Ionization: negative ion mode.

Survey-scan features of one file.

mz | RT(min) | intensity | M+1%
963.798 | 17.75 | 2.6e1 | -
997.808 | 17.76 | 6.4e1 | -
1142.857 | 17.76 | 4.4e1 | -
615.439 | 17.76 | 3.7e1 | -
1062.793 | 17.76 | 3.0e1 | -
1440.043 | 17.76 | 2.9e1 | -
1340.028 | 17.76 | 1.8e1 | -
1225.905 | 17.77 | 5.7e1 | 95
1101.816 | 17.77 | 5.4e1 | -
1150.863 | 17.77 | 5.2e1 | -
831.617 | 17.77 | 4.7e1 | -
691.513 | 17.77 | 3.9e1 | -
1253.903 | 17.77 | 3.7e1 | -
1159.850 | 17.77 | 3.6e1 | -
1210.872 | 17.77 | 2.9e1 | -
1172.846 | 17.77 | 2.7e1 | -
800.431 | 17.77 | 2.7e1 | -
642.456 | 17.77 | 2.5e1 | -
1082.798 | 17.77 | 2.5e1 | -
1104.860 | 17.78 | 6.5e1 | -
903.696 | 17.78 | 6.3e1 | -
831.597 | 17.78 | 3.8e1 | -
134.899 | 17.78 | 5.8e1 | -
847.643 | 17.78 | 3.8e1 | -
1130.839 | 17.78 | 3.3e1 | -
1020.800 | 17.78 | 2.6e1 | -
1255.915 | 17.79 | 3.3e1 | -
103.923 | 17.84 | 6.1e1 | -
527.694 | 17.87 | 5.5e1 | -
414.762 | 17.87 | 4.8e1 | -
208.841 | 17.87 | 3.7e1 | -
172.836 | 17.88 | 3.7e1 | -
289.801 | 17.89 | 5.0e1 | -
123.906 | 17.89 | 3.0e1 | -
673.616 | 17.89 | 4.3e1 | -
159.866 | 17.89 | 4.1e1 | -
245.808 | 17.89 | 4.0e1 | -
129.875 | 17.89 | 3.8e1 | -
631.614 | 17.89 | 3.5e1 | -
190.880 | 17.89 | 3.1e1 | -
124.895 | 17.90 | 3.1e1 | -
153.904 | 17.90 | 3.0e1 | -
623.651 | 17.90 | 2.7e1 | -
782.526 | 17.90 | 2.7e1 | -
138.911 | 17.91 | 4.5e1 | -
252.838 | 17.91 | 4.3e1 | -
115.924 | 17.91 | 3.6e1 | -
531.700 | 17.92 | 6.0e1 | -
644.633 | 17.92 | 4.5e1 | -
508.723 | 17.92 | 4.2e1 | -
529.699 | 17.92 | 3.6e1 | -
112.988 | 17.92 | 3.1e1 | -
944.477 | 17.92 | 2.8e1 | -
757.553 | 17.92 | 2.8e1 | -
560.693 | 17.93 | 6.4e1 | -
761.588 | 17.93 | 5.9e1 | -
172.873 | 17.93 | 5.6e1 | -
699.630 | 17.93 | 5.6e1 | -
362.793 | 17.93 | 4.4e1 | -
843.529 | 17.93 | 4.0e1 | -
376.800 | 17.93 | 3.5e1 | -
137.012 | 17.93 | 3.2e1 | -
326.837 | 17.93 | 3.1e1 | -
117.934 | 17.93 | 2.9e1 | -
486.692 | 17.93 | 2.3e1 | -
521.725 | 17.94 | 6.2e1 | -
650.639 | 17.94 | 4.2e1 | -
391.784 | 17.94 | 4.2e1 | -
375.800 | 17.94 | 4.1e1 | -
290.804 | 17.94 | 3.9e1 | -
610.688 | 17.94 | 2.7e1 | -
630.633 | 17.94 | 2.6e1 | -
171.876 | 17.94 | 2.2e1 | -
467.774 | 17.94 | 5.3e1 | -
804.573 | 17.94 | 5.1e1 | -
679.623 | 17.94 | 3.2e1 | -
775.571 | 17.94 | 3.1e1 | -
363.798 | 17.94 | 3.1e1 | -
714.622 | 17.95 | 4.5e1 | -
332.809 | 17.95 | 3.9e1 | -
784.592 | 17.95 | 3.4e1 | -
303.864 | 17.95 | 3.4e1 | -
319.816 | 17.95 | 3.0e1 | -
888.499 | 17.95 | 2.6e1 | -
410.776 | 17.95 | 2.5e1 | -
230.877 | 17.95 | 2.4e1 | -
207.846 | 17.95 | 2.1e1 | -
353.850 | 17.95 | 2.0e1 | -
408.783 | 17.96 | 6.2e1 | -
788.568 | 17.96 | 5.7e1 | -
260.874 | 17.96 | 2.7e1 | -
818.545 | 17.96 | 2.0e1 | -
653.654 | 17.96 | 1.5e1 | -
364.809 | 17.97 | 5.2e1 | -
626.661 | 17.97 | 4.5e1 | -
640.647 | 17.97 | 4.5e1 | -
219.875 | 17.97 | 3.9e1 | -
418.800 | 17.97 | 3.0e1 | -
586.727 | 17.97 | 3.0e1 | -
738.583 | 17.97 | 2.9e1 | -
